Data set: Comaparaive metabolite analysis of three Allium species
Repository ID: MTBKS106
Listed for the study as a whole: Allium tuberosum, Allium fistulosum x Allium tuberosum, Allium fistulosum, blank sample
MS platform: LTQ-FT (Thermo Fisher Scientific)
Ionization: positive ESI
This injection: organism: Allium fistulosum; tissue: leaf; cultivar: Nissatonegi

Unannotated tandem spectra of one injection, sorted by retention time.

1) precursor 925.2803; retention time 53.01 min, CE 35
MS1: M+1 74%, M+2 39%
341.1724 27
355.0555 86
356.1188 28
370.8367 42
429.0049 100
430.0138 49
888.0891 18
888.7097 65
889.6122 34
906.6237 23

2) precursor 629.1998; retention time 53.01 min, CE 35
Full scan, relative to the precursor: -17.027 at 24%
371.4213 32
478.6837 23
553.2781 23
583.4664 29
592.4378 36
593.5328 28
596.7437 24
597.6158 27
610.5277 93
611.4374 100

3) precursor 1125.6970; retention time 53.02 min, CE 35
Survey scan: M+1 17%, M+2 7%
864.5139 2
995.5729 7
996.6184 3
1038.5359 3
1065.8898 12
1066.6108 100
1067.6660 45
1096.6460 3
1106.6150 25
1107.6453 15

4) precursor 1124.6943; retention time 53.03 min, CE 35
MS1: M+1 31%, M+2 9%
864.6174 2
994.5406 4
995.5734 6
1038.7258 3
1065.6433 35
1066.6129 100
1067.6836 7
1096.6193 3
1105.7393 11
1106.6831 22

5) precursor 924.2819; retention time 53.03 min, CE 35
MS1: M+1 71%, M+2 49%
281.1627 13
324.9479 17
341.0443 48
355.1459 67
371.0738 29
429.0782 100
445.0235 20
502.8726 11
887.6077 17
888.5311 43

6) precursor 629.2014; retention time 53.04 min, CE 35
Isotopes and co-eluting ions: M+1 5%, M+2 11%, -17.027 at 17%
371.2582 26
414.3271 20
553.5660 22
583.5630 19
592.3459 43
593.4089 40
597.5029 18
600.4980 23
610.5412 100
611.4659 95

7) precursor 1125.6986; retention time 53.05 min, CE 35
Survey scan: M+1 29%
864.6261 2
995.6436 6
996.6067 3
1038.5958 3
1039.6406 2
1066.5897 100
1067.6318 40
1096.5675 3
1106.6627 23
1107.6545 11

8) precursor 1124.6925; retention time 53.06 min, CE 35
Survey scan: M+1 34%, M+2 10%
994.5364 3
995.5969 9
1038.6423 5
1062.8048 2
1065.6343 39
1066.6443 100
1067.7094 7
1096.6033 4
1105.5751 7
1106.6041 26

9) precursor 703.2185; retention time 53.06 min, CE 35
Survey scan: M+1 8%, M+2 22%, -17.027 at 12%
355.1171 49
370.8718 40
372.0657 46
429.0301 78
430.0910 100
444.8408 85
445.8323 58
666.3798 77
667.4714 76
685.3749 83

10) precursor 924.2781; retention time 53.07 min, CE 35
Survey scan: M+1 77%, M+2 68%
267.0717 15
281.1952 14
324.9804 32
341.0983 45
355.0499 55
370.9834 26
429.0487 100
444.8236 17
888.6202 39
905.5539 12

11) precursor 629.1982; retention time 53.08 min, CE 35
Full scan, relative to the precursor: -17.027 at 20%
370.8452 15
407.8045 15
415.2407 25
480.9814 15
557.6835 16
591.2921 29
592.3177 18
593.3198 24
610.2908 100
611.4158 52

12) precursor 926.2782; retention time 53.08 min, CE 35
341.1935 40
355.1707 99
357.2012 22
429.1169 100
430.1231 89
431.0911 69
889.6071 53
890.4475 99
907.7264 51
908.4902 27
